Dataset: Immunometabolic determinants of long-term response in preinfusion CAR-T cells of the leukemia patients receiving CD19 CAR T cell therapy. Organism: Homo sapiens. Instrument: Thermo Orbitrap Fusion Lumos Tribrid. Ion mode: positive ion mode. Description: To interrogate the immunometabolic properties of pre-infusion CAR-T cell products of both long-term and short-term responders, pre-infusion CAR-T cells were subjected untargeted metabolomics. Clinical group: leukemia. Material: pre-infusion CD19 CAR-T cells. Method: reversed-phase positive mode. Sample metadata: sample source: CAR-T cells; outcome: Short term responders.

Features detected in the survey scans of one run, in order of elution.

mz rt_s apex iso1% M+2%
715.652 267 2.4e6 14 -
716.082 267 2.1e6 - -
834.926 267 1.9e6 51 -
124.052 269 2.1e6 - -
705.940 270 6.1e6 7 -
618.074 270 5.2e6 - -
988.313 270 3.0e6 - -
988.113 270 2.9e6 14 -
1234.888 270 2.1e6 30 -
706.656 270 1.9e6 - -
617.698 270 1.6e6 20 -
706.084 271 9.4e6 2 -
706.227 271 8.3e6 - -
617.949 271 6.0e6 - -
706.370 271 5.9e6 - -
823.596 271 5.3e6 80 -
343.110 271 5.2e6 - -
823.429 271 4.3e6 121 -
617.824 271 4.2e6 59 -
618.199 271 3.9e6 - -
706.513 271 3.8e6 - -
705.797 271 2.9e6 41 -
197.049 271 2.7e6 - -
358.075 271 2.5e6 - -
987.912 271 2.4e6 25 -
329.122 271 2.3e6 - -
349.128 271 2.1e6 - -
988.514 271 2.0e6 - -
823.262 271 1.9e6 62 -
188.071 271 1.9e6 - -
618.450 271 1.6e6 - -
248.031 271 1.6e6 - -
283.175 275 2.8e6 13 -
300.202 275 2.3e6 14 -
208.116 275 6.4e7 11 -
121.084 275 2.4e6 - -
122.096 276 2.7e6 - -
118.086 281 1.7e6 - -
123.055 282 1.6e6 - -
130.159 287 7.5e6 0 -
114.091 289 4.5e6 6 -
388.254 290 1.7e6 16 -
249.143 292 2.4e6 12 -
232.116 296 5.4e6 12 -
138.091 299 2.3e6 8 -
122.096 300 2.0e6 - -
122.096 303 2.0e6 - -
122.096 312 1.9e6 - -
218.211 313 4.5e6 13 -
714.810 314 1.9e6 - -
779.701 314 1.7e6 - -
779.519 314 1.7e6 - -
857.471 314 1.6e6 - -
779.610 315 1.9e6 - -
192.102 322 1.7e6 11 -
122.096 335 1.9e6 - -
118.086 335 1.8e6 - -
121.084 336 2.0e6 6 -
209.100 336 2.0e6 11 -
124.087 337 6.5e6 - -
140.082 343 2.8e6 - -
124.087 343 5.2e6 - -
124.087 347 7.2e6 - -
131.118 354 1.7e6 - -
136.062 355 4.6e6 - -
197.103 355 1.6e6 - -
124.087 359 8.6e6 7 -
140.082 359 4.0e6 7 2
123.055 359 1.7e6 - -
186.222 361 2.1e7 13 1
124.087 362 8.6e6 - -
142.158 367 3.2e6 8 -
202.215 367 9.7e7 8 1
403.423 367 7.1e6 27 -
124.052 369 1.7e6 - -
140.082 374 4.2e6 - -
124.087 380 8.8e6 - -
136.062 384 4.2e6 - -
140.082 385 2.5e6 - -
246.243 397 1.7e6 15 -
269.157 401 1.9e6 14 -
124.087 402 3.4e6 - -
124.087 410 2.0e6 - -
226.180 412 1.7e6 14 -
139.075 418 2.6e6 8 -
274.274 431 7.2e6 17 2
230.248 433 2.7e6 16 -
443.233 437 1.9e7 30 5
239.183 442 2.1e6 - -
257.193 448 4.7e6 14 4
295.170 450 2.4e6 14 -
281.193 453 2.1e6 18 -
158.154 454 3.4e6 10 -
256.181 457 1.6e6 - -
387.180 461 1.1e7 24 4
404.207 461 3.9e6 20 3
409.162 461 2.3e6 25 5
269.193 462 2.8e6 15 -
255.178 462 1.2e7 - -
376.260 471 8.5e7 23 3
393.286 471 2.1e7 23 3
449.349 471 9.1e6 28 4
415.212 471 2.7e6 30 5
398.241 471 1.6e6 22 -
136.062 475 2.4e6 - -
339.345 481 1.8e6 12 -
387.193 484 1.5e7 21 3
409.175 484 4.1e6 20 3
415.212 485 1.0e8 27 5
432.238 485 2.5e7 27 4
437.194 485 1.4e7 26 4
119.085 485 7.6e6 9 -
460.270 485 5.3e6 27 5
281.138 485 3.0e6 15 -
473.265 485 2.8e6 31 6
488.301 485 2.4e6 32 7
453.168 485 2.3e6 28 -
135.080 485 2.1e6 9 -
338.342 485 8.2e6 - -
136.062 486 2.3e6 - -
438.197 495 1.7e6 - -
628.184 495 1.8e6 22 7
415.212 497 1.8e7 27 5
432.238 497 1.9e6 25 -
437.194 498 5.9e6 - -
432.259 498 2.3e6 21 -
430.389 507 2.1e6 26 -
136.062 509 2.1e6 - -
118.086 509 1.7e6 - -
139.988 510 1.7e6 5 -
122.096 510 1.6e6 - -
502.293 516 3.8e6 28 5
124.087 517 1.9e6 - -
524.371 518 2.1e6 29 -
124.087 521 2.6e6 - -
136.062 522 2.0e6 - -
458.421 526 2.5e6 33 5
116.053 526 2.0e6 5 -
241.198 527 2.9e7 13 1
111.020 528 1.6e6 - -
136.062 529 2.0e6 - -
124.087 532 2.9e6 - -
136.062 532 1.9e6 - -
136.062 536 1.6e6 - -
664.463 538 1.6e6 46 9
620.437 539 2.9e6 35 9
124.087 540 6.5e6 - -
576.411 540 5.0e6 32 6
399.251 541 1.6e7 18 3
532.385 542 3.7e6 30 7
355.284 543 2.1e6 24 -
488.358 543 1.9e6 35 -
395.277 543 1.8e6 19 -
124.087 544 8.2e6 - -
269.248 546 1.7e6 13 -
124.087 548 5.9e6 - -
780.552 548 2.1e6 50 -
136.062 550 1.8e6 - -
124.087 551 5.9e6 - -
355.284 552 1.8e6 22 -
122.096 553 1.9e6 - -
124.087 554 1.0e7 6 -
790.623 554 2.4e6 - -
760.585 557 3.7e7 45 13
758.570 557 3.0e7 46 -
788.616 557 1.8e7 49 -
786.600 557 1.3e7 47 -
784.584 557 1.0e7 49 -
782.569 557 1.0e7 47 -
734.570 557 8.1e6 43 11
808.585 557 8.0e6 52 -
703.575 557 5.5e6 44 14
815.700 557 4.6e6 55 13
814.632 557 3.6e6 46 19
746.607 557 3.2e6 44 12
806.569 557 3.1e6 51 -
834.600 557 2.9e6 46 22
732.554 557 2.8e6 48 -
813.684 557 2.5e6 50 -
718.575 557 2.0e6 41 -
756.554 557 1.9e6 45 -
832.585 557 1.7e6 54 -
355.284 557 3.7e6 22 8
395.277 557 2.9e6 24 -
674.505 557 2.0e6 44 -
630.479 559 3.4e6 29 7
122.096 559 2.3e6 - -
586.453 559 2.8e6 31 7
136.062 559 2.2e6 - -
542.427 561 2.1e6 29 6
498.400 562 1.9e6 29 -
268.246 563 8.5e6 - -
454.374 563 1.9e6 27 -
228.232 571 7.5e6 13 -
136.062 571 2.3e6 - -
124.087 572 1.9e7 6 -
140.082 572 1.8e6 9 -
122.096 573 2.6e6 - -
110.071 574 1.8e6 - -
126.102 575 2.0e6 - -
111.092 575 1.9e6 - -
112.087 575 1.6e6 - -
228.232 578 8.0e6 15 -
122.096 578 2.8e6 - -
113.071 581 1.9e6 - -
202.216 582 7.2e6 - -
371.101 582 3.5e6 32 15
463.131 582 2.4e6 40 20
136.062 582 2.4e6 - -
297.083 582 2.1e6 17 13
355.070 582 2.0e6 26 15
445.120 582 1.8e6 35 19
299.062 582 1.7e6 24 14
223.064 583 2.3e6 - -
336.326 584 3.5e6 21 -
140.082 585 1.9e6 - -
126.102 586 1.8e6 - -
531.274 588 1.6e6 34 9
637.306 589 5.4e7 37 8
654.332 589 1.8e7 36 9
710.395 589 5.5e6 37 11
1290.629 589 4.2e6 76 30
659.288 589 3.4e6 34 9
695.359 589 2.8e6 37 10
680.348 589 2.6e6 48 -
581.243 589 2.2e6 34 -
972.481 589 2.2e6 132 -
1291.131 589 1.9e6 165 -
682.363 589 1.7e6 31 -
352.321 590 8.0e6 25 3
228.232 590 1.6e6 16 -
110.071 592 2.2e6 - -
136.062 592 2.1e6 - -
111.092 593 2.0e6 - -
438.379 595 2.3e6 26 4
482.405 595 2.1e6 32 6
427.303 598 9.1e6 23 3
387.311 598 3.8e6 19 -
876.800 598 2.1e6 58 21
874.785 598 1.9e6 - -
122.071 601 1.7e6 - -
151.098 605 1.6e6 - -
110.071 606 2.5e6 - -
163.098 606 2.3e6 - -
124.087 606 1.9e7 7 -
113.071 606 2.4e6 - -
140.082 606 1.8e6 - -
136.062 607 2.0e6 - -
270.279 609 4.1e6 18 -
256.264 612 1.8e6 17 -
554.176 614 1.7e6 49 30
313.274 615 1.7e6 20 -
163.098 617 2.4e6 - -
113.071 617 1.6e6 - -
354.337 618 2.8e6 25 -
636.479 618 1.8e6 59 -
122.096 619 2.1e6 - -
110.071 619 2.2e6 - -
124.087 622 2.2e7 7 -
202.109 622 2.0e6 - -
122.071 622 1.7e6 7 -
140.082 622 1.7e6 6 -
113.071 622 1.6e6 - -
226.180 623 2.6e6 13 -
228.196 623 1.6e6 12 -
124.087 624 1.7e7 - -
136.062 625 2.0e6 - -
122.096 626 2.5e6 - -
110.071 627 2.4e6 - -
113.071 627 1.7e6 - -
163.098 631 2.6e6 - -
122.071 631 2.0e6 - -
140.082 631 1.7e6 - -
776.233 632 2.0e6 72 58
268.246 634 3.0e7 15 3
124.087 634 2.9e7 7 -
136.062 634 1.9e6 - -
113.071 634 1.8e6 14 -
455.335 638 4.6e6 25 5
415.342 638 1.8e6 26 -
111.092 640 1.7e6 7 4
110.071 643 2.7e6 - -
136.087 643 1.6e6 - -
136.062 644 1.8e6 - -
122.096 649 2.7e6 - -
621.311 650 3.4e6 34 10
628.195 650 3.3e6 58 42
217.120 653 2.5e6 - -
112.087 653 1.6e6 6 -
416.352 656 1.7e6 24 -
685.436 657 2.2e6 42 10
664.457 659 6.7e6 24 -
736.543 659 4.7e6 44 13
721.507 659 2.2e6 44 7
680.480 659 2.0e6 58 12
663.454 661 1.4e7 - -
122.096 662 2.5e6 - -
124.087 664 2.4e7 7 -
110.071 664 2.9e6 - -
122.071 664 1.7e6 - -
122.096 668 2.6e6 - -
391.284 670 2.5e6 27 -
122.071 670 1.6e6 - -
136.062 677 1.9e6 - -
122.096 677 2.9e6 - -
122.071 681 1.9e6 - -
124.087 685 2.6e7 7 -
268.246 685 6.0e6 16 -
163.098 685 3.6e6 6 -
136.087 685 2.0e6 8 4
151.098 685 1.8e6 8 -
140.082 685 1.8e6 6 -
111.092 685 1.8e6 7 5
126.102 685 1.7e6 7 -
149.082 685 1.7e6 7 -
113.071 685 1.7e6 6 -
112.087 685 1.6e6 6 -
161.082 685 1.6e6 - -
110.071 686 3.5e6 - -
122.071 692 2.2e6 - -
136.087 692 1.6e6 - -
124.087 697 1.7e7 - -
702.214 697 2.8e6 62 47
111.092 700 3.0e6 7 -
124.087 701 1.7e7 - -
113.071 701 1.7e6 - -
122.096 704 2.1e6 - -
136.062 705 1.9e6 - -
124.087 711 8.6e6 6 -
122.096 711 2.2e6 - -
537.536 712 1.7e6 42 9
874.786 713 5.2e6 62 -
122.096 713 2.5e6 - -
876.800 714 5.8e6 61 23
577.519 714 2.2e6 44 12
850.785 714 1.8e6 51 20
902.816 714 1.8e6 63 -
848.770 714 1.6e6 59 -
124.087 715 5.2e6 - -
758.570 716 1.7e7 45 -
788.616 716 1.4e7 47 13
815.700 716 4.0e6 55 14
813.684 716 2.1e6 47 -
704.579 716 1.8e6 - -
760.585 717 2.5e7 47 13
786.600 717 9.3e6 47 -
808.585 717 7.7e6 47 -
814.632 717 3.1e6 49 -
834.600 717 2.5e6 56 -
136.062 717 2.0e6 - -
614.643 717 1.6e6 - -
629.551 718 2.1e6 40 19
202.216 718 1.5e7 6 -
122.096 719 1.5e7 9 -
226.952 719 1.4e7 3 1
782.569 719 1.0e7 48 -
430.914 719 4.5e6 7 -
810.598 719 4.1e6 48 -
780.552 719 4.0e6 45 -
806.569 719 3.4e6 48 -
362.926 719 3.4e6 - -
158.964 719 2.6e6 - -
498.902 719 2.0e6 - -
832.584 719 1.7e6 - -
830.568 719 1.6e6 54 -
242.926 719 1.6e6 - -
118.086 719 2.9e7 5 -
784.584 719 7.8e6 48 -
732.554 719 3.7e6 - -
756.553 719 2.2e6 49 -
718.575 719 1.6e6 - -
124.087 721 2.5e6 7 -
746.607 721 2.1e6 - -
734.569 721 5.1e6 46 12
703.575 721 4.0e6 - -
338.342 721 2.6e6 23 -
151.035 722 3.6e6 4 15
125.986 723 1.2e7 4 -
139.988 723 1.0e7 5 39
167.013 723 8.4e6 5 -
184.986 723 5.8e6 5 40
100.510 723 2.3e6 - -
111.020 723 8.4e6 - -
102.034 723 3.9e6 - -
112.018 723 3.4e6 - -
255.944 723 3.4e6 5 18
273.917 723 2.8e6 5 37
143.997 723 2.1e6 - -
158.961 752 4.6e6 - -
113.964 765 2.5e6 - -
136.062 771 5.6e6 - -
131.118 771 2.7e6 8 -
159.113 771 2.4e6 8 -
123.055 771 1.7e6 - -
118.086 778 1.9e6 - -
158.961 789 5.1e6 3 1
118.086 796 2.0e6 - -
141.959 799 2.4e6 - -
124.052 823 2.0e6 - -
123.055 823 1.7e6 - -
